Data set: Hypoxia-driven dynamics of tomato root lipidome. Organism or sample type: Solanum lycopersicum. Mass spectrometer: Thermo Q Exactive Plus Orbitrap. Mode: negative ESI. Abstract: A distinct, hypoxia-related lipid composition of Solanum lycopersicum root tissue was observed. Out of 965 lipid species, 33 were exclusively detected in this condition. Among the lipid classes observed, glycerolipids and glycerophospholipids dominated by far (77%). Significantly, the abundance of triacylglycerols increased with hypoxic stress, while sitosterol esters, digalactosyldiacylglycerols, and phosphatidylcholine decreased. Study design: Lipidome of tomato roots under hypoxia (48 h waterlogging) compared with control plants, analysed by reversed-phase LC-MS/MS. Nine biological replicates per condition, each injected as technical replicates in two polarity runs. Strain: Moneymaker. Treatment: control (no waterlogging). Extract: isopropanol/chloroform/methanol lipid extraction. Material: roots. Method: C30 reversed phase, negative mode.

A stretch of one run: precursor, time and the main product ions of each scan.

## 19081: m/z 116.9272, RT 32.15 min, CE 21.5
71.0487 1
73.0280 5
99.9243 10
100.9243 1
116.9272 100

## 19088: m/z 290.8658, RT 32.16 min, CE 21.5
71.0222 6
164.8881 12
258.8758 100

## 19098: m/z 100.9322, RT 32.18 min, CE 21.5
57.0329 4
100.9321 100

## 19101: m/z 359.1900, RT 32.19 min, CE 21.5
90.9703 20
112.9839 49
233.1667 100
258.8654 24
295.1806 51
304.9724 24
352.9168 21

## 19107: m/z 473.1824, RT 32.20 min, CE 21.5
68.9941 9
112.9842 100

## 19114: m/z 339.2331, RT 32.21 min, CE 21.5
163.1115 4
339.2330 100

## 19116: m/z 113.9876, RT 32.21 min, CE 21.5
59.0487 6
68.9943 100
69.9976 82
113.9876 16

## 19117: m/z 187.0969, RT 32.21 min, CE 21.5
99.9245 3
115.9192 2
125.0959 46
126.0992 3
142.8969 7
143.0700 2
143.8979 9
158.8920 10
159.8928 14
169.0859 2
187.0970 100

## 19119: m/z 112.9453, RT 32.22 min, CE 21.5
68.9943 100

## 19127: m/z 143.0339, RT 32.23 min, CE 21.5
61.9868 29
71.0751 100
71.0792 60
71.0825 33
99.0438 42
113.9246 54
143.0329 41

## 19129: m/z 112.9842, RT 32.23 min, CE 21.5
68.9942 100
112.9842 10

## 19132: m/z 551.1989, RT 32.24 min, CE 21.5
68.9942 10
112.9842 100

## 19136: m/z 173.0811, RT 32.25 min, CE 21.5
59.0123 6
70.0745 18
76.9574 3
78.9531 5
111.0802 59
112.0836 3
112.9843 9
127.1115 4
129.0545 5
129.0904 7
129.8779 4
155.8858 3
173.0810 100

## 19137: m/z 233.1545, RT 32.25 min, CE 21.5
97.0645 2
100.9244 2
112.9840 15
137.0030 3
138.9988 41
144.9513 2
157.8838 7
158.8831 3
158.8929 5
159.0652 4
159.8934 7
188.9413 9
200.8657 4
200.9393 20
201.8640 4
201.9401 23
233.1553 100

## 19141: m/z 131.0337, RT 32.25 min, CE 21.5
85.0647 54
87.0439 100
113.0230 18
113.9249 35
131.0335 39

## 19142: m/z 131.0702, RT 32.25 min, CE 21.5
70.0729 32
70.0772 49
85.0645 47
87.0436 100
99.9241 16
102.1239 9
107.9923 8
113.9247 26
131.0701 68

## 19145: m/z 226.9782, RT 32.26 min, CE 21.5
68.9943 8
112.9842 100

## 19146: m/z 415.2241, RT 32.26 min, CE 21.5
50.0366 92
50.9715 75
80.0522 79
84.0858 77
102.0791 84
103.9082 83
112.9848 88
161.8101 80
195.1030 100
213.9127 95
290.0125 81

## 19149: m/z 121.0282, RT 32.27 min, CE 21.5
61.9869 3
70.3173 14
94.0282 5
118.6731 2
121.0282 100

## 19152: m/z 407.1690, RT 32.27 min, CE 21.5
68.9942 8
112.9842 100

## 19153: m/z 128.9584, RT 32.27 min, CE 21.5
61.9867 13
72.9061 12
85.0279 100
101.0231 44

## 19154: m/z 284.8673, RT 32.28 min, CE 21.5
70.0901 13
70.0943 5
112.9844 13
158.8897 12
252.8770 100

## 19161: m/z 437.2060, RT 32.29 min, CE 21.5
68.9942 9
70.0848 5
112.9843 100

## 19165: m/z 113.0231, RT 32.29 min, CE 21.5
68.9943 100

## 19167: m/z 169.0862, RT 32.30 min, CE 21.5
70.0587 18
70.0630 5
71.0487 10
97.0644 8
125.0594 9
125.0959 100
134.8646 4
169.0862 49

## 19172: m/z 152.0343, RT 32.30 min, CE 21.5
108.0443 4
122.0361 3
152.0342 100

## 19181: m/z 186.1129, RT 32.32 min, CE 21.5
71.0030 8
125.0959 67
142.8971 10
158.8921 17
186.1127 100

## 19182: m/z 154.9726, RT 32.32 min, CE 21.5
58.9900 9
60.9856 25
68.9942 17
112.9843 100

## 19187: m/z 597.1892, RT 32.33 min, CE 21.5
100.9322 17
112.9846 16
115.9194 41
158.9745 100

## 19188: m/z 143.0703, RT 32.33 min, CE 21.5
50.9623 37
96.1289 39
99.0436 48
113.9251 75
120.9123 47
143.0705 100

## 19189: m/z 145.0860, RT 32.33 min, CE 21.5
83.0487 24
99.0802 19
99.9242 5
100.9322 33
101.0594 28
115.9194 100
116.9192 8
145.0858 34

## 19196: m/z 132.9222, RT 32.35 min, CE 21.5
100.9320 7
115.9194 100
116.9195 4
132.9220 19

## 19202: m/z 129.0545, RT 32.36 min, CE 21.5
61.9868 17
71.0217 55
85.0281 100
101.0229 30
129.0544 30

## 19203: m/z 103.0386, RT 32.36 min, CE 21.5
57.0331 100
59.0123 9
59.0487 24
101.0486 5
103.0386 31

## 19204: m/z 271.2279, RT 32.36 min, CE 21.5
112.9842 82
271.2281 100

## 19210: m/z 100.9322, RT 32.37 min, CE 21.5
57.0331 4
65.0751 3
100.9322 100

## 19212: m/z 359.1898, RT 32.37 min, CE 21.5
66.9225 20
72.0982 18
112.9840 36
157.8115 19
233.1661 100
295.1795 39

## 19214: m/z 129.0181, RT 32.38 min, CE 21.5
61.9867 24
85.0280 100
101.0229 38
129.0180 54

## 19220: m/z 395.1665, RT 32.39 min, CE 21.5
89.0119 59
163.8437 60
233.1655 100
305.7769 68

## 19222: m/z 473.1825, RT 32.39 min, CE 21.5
68.9944 7
112.9843 100

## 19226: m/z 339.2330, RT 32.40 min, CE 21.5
163.1115 4
339.2331 100

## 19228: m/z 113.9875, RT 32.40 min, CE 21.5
59.0487 6
68.9942 100
69.9976 95
113.9875 16

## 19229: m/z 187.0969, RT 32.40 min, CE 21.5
59.0122 2
99.9242 3
115.9193 2
125.0959 48
126.0991 3
142.8973 9
143.0702 3
143.8978 10
158.8922 11
159.8929 14
187.0969 100

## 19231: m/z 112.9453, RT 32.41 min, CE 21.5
68.9943 100

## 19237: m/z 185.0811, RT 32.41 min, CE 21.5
70.9353 5
97.0645 9
123.0806 12
125.0960 32
140.8986 79
141.0030 6
141.0548 7
141.0910 78
156.8937 100
156.9967 7
167.0710 5
185.0811 68

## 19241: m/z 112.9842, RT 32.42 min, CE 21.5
68.9942 100
112.9842 9

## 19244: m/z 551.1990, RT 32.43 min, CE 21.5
68.9943 10
112.9843 100

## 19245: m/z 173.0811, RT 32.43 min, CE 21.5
59.0124 6
76.9574 4
78.9532 5
83.0489 3
111.0802 56
112.9844 14
127.0756 2
127.1116 3
129.0544 6
129.0906 5
129.8783 6
155.0701 3
155.8855 3
156.8936 3
173.0811 100

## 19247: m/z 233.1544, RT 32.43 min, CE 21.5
97.0645 2
100.9247 2
112.9843 14
137.0032 3
138.9988 41
157.8841 7
158.8849 6
158.8942 3
159.0652 5
159.8928 6
188.9414 8
200.8655 4
200.9393 25
201.8642 4
201.9403 28
233.1555 100

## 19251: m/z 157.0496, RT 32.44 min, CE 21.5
60.0197 4
70.0286 42
89.0229 32
95.0488 6
98.9378 33
112.8392 4
113.0594 67
113.0963 5
113.9250 100
139.0750 6
148.9503 6
151.8723 5
157.0494 25

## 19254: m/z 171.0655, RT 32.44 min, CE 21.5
59.0124 7
68.9943 6
74.9605 32
76.9561 50
101.1046 5
102.9556 10
109.0645 7
111.0803 5
112.9843 100
113.9326 5
117.0078 8
127.0752 68
127.1119 9
171.0652 43

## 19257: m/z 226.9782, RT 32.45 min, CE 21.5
68.9942 8
112.9842 100

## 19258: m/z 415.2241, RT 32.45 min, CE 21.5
53.8940 70
64.0221 60
112.9841 100
191.9682 64
212.9091 99
213.9123 65

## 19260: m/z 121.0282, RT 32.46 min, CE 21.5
68.0555 2
70.9365 2
94.0285 4
121.0282 100

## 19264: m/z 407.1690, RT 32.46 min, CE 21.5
68.9943 7
112.9842 100

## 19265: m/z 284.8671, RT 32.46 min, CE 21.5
112.9845 11
158.8892 11
252.8770 100
284.8665 5

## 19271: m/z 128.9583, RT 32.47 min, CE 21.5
71.0728 22
71.0781 34
71.0813 19
85.0279 100
101.0229 43
106.0292 12

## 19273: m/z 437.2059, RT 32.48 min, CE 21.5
68.9943 10
112.9842 100

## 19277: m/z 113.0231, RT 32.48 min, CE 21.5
68.9943 100

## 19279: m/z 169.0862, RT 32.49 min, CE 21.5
70.0602 23
71.0487 7
97.0645 6
123.0803 5
125.0593 8
125.0959 100
169.0861 40

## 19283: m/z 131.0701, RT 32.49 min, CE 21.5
59.0123 15
85.0644 50
87.0437 92
102.1310 9
113.0230 17
113.9250 29
131.0700 100

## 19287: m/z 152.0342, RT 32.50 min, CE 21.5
71.0746 9
71.0789 6
71.0820 4
107.9750 3
108.0439 6
109.0283 4
122.0360 5
152.0342 100

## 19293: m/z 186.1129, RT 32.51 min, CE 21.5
69.9483 14
125.0959 62
142.0941 3
142.8968 11
158.8918 13
186.1128 100
